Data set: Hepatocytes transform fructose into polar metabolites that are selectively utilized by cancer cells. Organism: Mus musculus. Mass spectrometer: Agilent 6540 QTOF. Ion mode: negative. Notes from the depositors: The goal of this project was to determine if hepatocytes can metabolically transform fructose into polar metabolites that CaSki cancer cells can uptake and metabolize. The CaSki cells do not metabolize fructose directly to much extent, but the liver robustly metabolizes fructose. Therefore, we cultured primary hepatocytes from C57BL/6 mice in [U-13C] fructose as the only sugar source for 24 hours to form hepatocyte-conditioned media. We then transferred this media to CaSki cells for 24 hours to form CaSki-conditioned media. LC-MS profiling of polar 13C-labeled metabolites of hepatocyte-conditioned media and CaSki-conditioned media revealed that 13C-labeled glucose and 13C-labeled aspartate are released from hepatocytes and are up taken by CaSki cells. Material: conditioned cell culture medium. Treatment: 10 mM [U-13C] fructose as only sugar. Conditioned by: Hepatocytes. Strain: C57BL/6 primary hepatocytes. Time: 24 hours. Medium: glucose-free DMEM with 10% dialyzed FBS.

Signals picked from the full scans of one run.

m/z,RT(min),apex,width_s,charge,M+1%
268.928,0.46,2.2e3,37,-,-
273.131,1.01,2.7e4,6,2,28
287.148,1.01,2.6e3,7,-,-
259.117,1.03,2.6e3,4,-,-
272.124,1.03,2.5e3,6,2,42
325.188,1.06,2.8e4,8,1,23
339.205,1.06,2.0e4,9,1,21
885.560,1.06,1.1e4,6,1,57
481.337,1.06,7.8e3,8,1,36
353.207,1.06,5.8e3,8,1,18
489.283,1.06,5.7e3,8,-,-
307.198,1.06,5.5e3,6,-,-
692.348,1.06,4.6e3,5,1,36
664.316,1.06,4.6e3,5,1,36
351.223,1.06,4.6e3,9,1,21
636.284,1.06,3.5e3,5,1,38
339.329,1.06,3.0e3,9,-,-
395.251,1.06,2.8e3,13,1,24
465.304,1.06,2.8e3,8,1,30
397.233,1.06,2.6e3,9,-,-
367.360,1.06,2.3e3,8,-,-
298.947,1.08,8.3e4,5,1,5
265.152,1.08,5.1e4,8,1,16
311.173,1.08,2.6e4,9,1,22
297.158,1.08,9.1e3,10,1,19
337.209,1.08,4.8e3,9,1,27
435.962,1.08,3.4e3,7,-,-
720.379,1.08,3.0e3,5,-,-
381.232,1.08,3.0e3,7,-,-
473.293,1.08,2.7e3,13,-,-
321.207,1.08,2.6e3,7,-,-
907.544,1.08,2.2e3,5,1,57
397.334,1.08,2.2e3,9,-,-
248.084,1.10,5.7e3,7,2,23
279.165,1.10,5.6e3,8,-,-
303.236,1.10,4.1e3,8,-,-
447.139,1.10,4.0e3,7,-,-
323.187,1.10,3.2e3,9,-,-
255.237,1.11,3.4e5,8,1,17
283.268,1.11,1.7e5,11,1,20
